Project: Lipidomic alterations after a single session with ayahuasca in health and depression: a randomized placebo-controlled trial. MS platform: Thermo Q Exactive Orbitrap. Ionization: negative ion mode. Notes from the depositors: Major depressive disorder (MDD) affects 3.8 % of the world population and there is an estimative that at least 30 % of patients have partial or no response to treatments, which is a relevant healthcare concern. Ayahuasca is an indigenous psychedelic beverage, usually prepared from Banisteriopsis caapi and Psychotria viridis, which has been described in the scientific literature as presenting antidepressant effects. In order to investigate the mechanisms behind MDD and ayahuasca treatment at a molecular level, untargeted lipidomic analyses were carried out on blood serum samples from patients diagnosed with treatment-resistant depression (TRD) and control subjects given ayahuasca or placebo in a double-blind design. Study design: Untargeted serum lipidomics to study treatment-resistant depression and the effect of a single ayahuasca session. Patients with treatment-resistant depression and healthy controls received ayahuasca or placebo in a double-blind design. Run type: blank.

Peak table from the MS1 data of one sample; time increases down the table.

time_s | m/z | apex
148 | 172.9656 | 1.1e5
148 | 149.0607 | 1.0e5
148 | 392.8507 | 7.9e4
149 | 125.9003 | 1.1e5
149 | 376.9437 | 7.8e4
149 | 172.1060 | 8.7e4
150 | 300.0095 | 8.9e4
150 | 169.9360 | 8.9e4
151 | 123.0565 | 8.0e4
151 | 543.2843 | 9.2e4
151 | 290.8834 | 8.5e4
152 | 141.0113 | 3.9e5
152 | 141.0628 | 1.7e5
152 | 376.8911 | 1.3e5
153 | 140.9725 | 1.9e5
153 | 146.9181 | 9.5e4
153 | 214.9685 | 9.4e4
154 | 113.0609 | 9.7e4
154 | 313.1653 | 9.7e4
155 | 572.8052 | 1.9e5
155 | 187.0612 | 8.4e4
155 | 229.1444 | 8.2e4
155 | 182.9886 | 7.9e4
156 | 410.1620 | 7.9e4
157 | 300.0810 | 8.8e4
157 | 412.8242 | 8.8e4
157 | 141.0119 | 3.3e5
158 | 312.8988 | 3.7e5
158 | 165.0192 | 1.1e5
159 | 431.8351 | 1.0e5
161 | 140.9732 | 1.8e5
162 | 352.8570 | 1.1e5
162 | 169.9360 | 9.7e4
163 | 470.8279 | 1.0e5
163 | 376.9434 | 8.9e4
163 | 274.8795 | 1.3e5
163 | 310.9564 | 9.7e4
164 | 329.1605 | 8.2e4
165 | 144.0278 | 1.4e5
165 | 171.0199 | 9.2e4
165 | 253.1444 | 7.9e4
166 | 205.1597 | 3.6e5
166 | 141.0113 | 3.4e5
167 | 111.0200 | 9.8e4
167 | 396.1461 | 8.6e4
167 | 397.9306 | 7.9e4
168 | 357.9744 | 9.0e4
169 | 508.8125 | 1.9e5
169 | 241.1445 | 7.9e4
170 | 313.8986 | 9.1e4
171 | 371.8681 | 3.1e5
171 | 512.8384 | 1.9e5
171 | 231.0873 | 8.6e4
173 | 294.8882 | 3.3e5
173 | 436.8582 | 9.9e4
173 | 280.2362 | 8.8e4
173 | 128.0046 | 8.3e4
174 | 452.8727 | 1.1e5
174 | 372.8650 | 2.1e5
175 | 146.9184 | 8.8e4
176 | 373.1865 | 9.4e4
176 | 318.0364 | 8.4e4
177 | 430.8354 | 2.7e5
177 | 257.1393 | 9.6e4
178 | 141.0112 | 3.5e5
178 | 448.8460 | 1.7e5
178 | 417.2123 | 1.2e5
178 | 294.9425 | 1.2e5
178 | 172.9498 | 1.1e5
178 | 154.9951 | 9.8e4
179 | 370.9229 | 9.4e4
179 | 183.0047 | 9.2e4
180 | 167.0713 | 8.0e4
181 | 628.7460 | 1.0e5
181 | 147.0132 | 7.9e4
182 | 227.1289 | 1.2e5
182 | 367.8856 | 8.2e4
183 | 426.8527 | 8.4e4
184 | 171.0200 | 9.1e4
185 | 217.0121 | 1.7e5
185 | 550.7686 | 9.0e4
185 | 217.1080 | 8.4e4
185 | 136.9359 | 9.7e4
186 | 348.2752 | 9.9e4
187 | 235.9209 | 9.2e4
188 | 140.9724 | 1.8e5
188 | 146.9186 | 1.1e5
188 | 265.1479 | 9.8e4
188 | 315.9353 | 9.4e4
188 | 223.0281 | 8.0e4
188 | 146.9708 | 1.9e5
188 | 401.2177 | 8.6e4
189 | 337.1426 | 3.5e5
189 | 347.1713 | 3.2e5
189 | 339.1395 | 1.4e5
189 | 141.0262 | 9.0e4
190 | 183.0330 | 1.3e5
190 | 169.9358 | 1.0e5
190 | 327.1807 | 8.8e4
190 | 169.0169 | 8.3e4
191 | 257.1395 | 8.5e4
191 | 162.9398 | 8.1e4
191 | 345.1553 | 7.8e4
193 | 141.0544 | 2.0e5
193 | 302.9990 | 1.6e5
193 | 231.0873 | 7.9e4
193 | 146.9598 | 2.1e5
193 | 230.0280 | 1.1e5
193 | 410.1619 | 9.3e4
193 | 229.1078 | 8.3e4
194 | 270.8985 | 1.8e5
194 | 216.9174 | 1.5e5
194 | 118.9182 | 1.5e5
194 | 396.1461 | 9.5e4
194 | 139.0231 | 9.1e4
194 | 249.1496 | 8.4e4
194 | 337.2361 | 7.8e4
195 | 268.9014 | 3.3e5
196 | 467.3118 | 2.2e5
196 | 146.9601 | 2.1e5
196 | 141.0627 | 1.5e5
196 | 217.0899 | 1.5e5
196 | 147.0141 | 8.6e4
196 | 141.0116 | 3.0e5
196 | 172.9500 | 9.3e4
196 | 142.0121 | 9.1e4
196 | 444.2626 | 8.1e4
198 | 442.9796 | 1.7e5
198 | 125.8999 | 1.2e5
199 | 340.2031 | 1.1e5
199 | 490.8734 | 1.3e5
199 | 240.9454 | 9.9e4
199 | 146.9183 | 9.9e4
199 | 188.9718 | 9.8e4
199 | 314.8735 | 8.8e4
200 | 412.8951 | 2.1e5
200 | 290.9059 | 1.2e5
200 | 327.1808 | 8.8e4
200 | 550.8397 | 8.2e4
201 | 375.1657 | 9.0e4
201 | 261.1343 | 8.9e4
201 | 197.1182 | 8.1e4
201 | 259.1186 | 8.6e4
203 | 532.9813 | 2.2e5
203 | 365.8885 | 2.1e5
203 | 217.0205 | 1.0e5
203 | 271.2281 | 8.4e4
204 | 366.8858 | 4.3e5
204 | 188.8975 | 4.2e5
204 | 373.8975 | 3.7e5
204 | 442.8665 | 2.2e5
204 | 470.8850 | 1.2e5
204 | 241.1444 | 1.0e5
204 | 217.0171 | 2.0e5
204 | 146.9600 | 2.0e5
204 | 428.9148 | 1.2e5
204 | 194.9280 | 1.1e5
204 | 206.9804 | 1.0e5
204 | 416.9748 | 9.0e4
205 | 217.0128 | 3.2e5
205 | 400.9981 | 2.7e5
205 | 217.0872 | 1.9e5
205 | 159.0148 | 1.3e5
205 | 510.9176 | 1.0e5
206 | 537.3467 | 1.1e5
206 | 178.9782 | 9.2e4
206 | 309.0320 | 8.5e4
206 | 348.8754 | 3.0e5
206 | 330.8926 | 2.9e5
206 | 538.9981 | 2.8e5
206 | 434.9319 | 1.5e5
206 | 219.9991 | 1.3e5
206 | 351.2205 | 9.1e4
206 | 300.0807 | 8.4e4
207 | 318.9950 | 4.6e5
207 | 314.9158 | 3.0e5
207 | 176.9809 | 1.9e5
207 | 189.9795 | 1.5e5
207 | 568.9477 | 1.5e5
207 | 344.0383 | 1.4e5
207 | 547.8627 | 1.3e5
207 | 301.0106 | 1.1e5
207 | 472.9167 | 1.1e5
207 | 149.0606 | 8.5e4
208 | 256.9459 | 4.5e5
208 | 216.9927 | 4.4e5
208 | 441.0177 | 4.3e5
208 | 469.8852 | 3.7e5
208 | 343.0368 | 3.5e5
208 | 379.0036 | 3.5e5
208 | 344.9988 | 2.7e5
208 | 365.0315 | 2.7e5
208 | 517.0037 | 2.5e5
208 | 219.9775 | 2.3e5
208 | 224.9928 | 2.0e5
208 | 408.8697 | 1.9e5
208 | 345.0344 | 1.2e5
208 | 267.2330 | 9.0e4
208 | 445.2441 | 8.3e4
209 | 203.9828 | 3.0e5
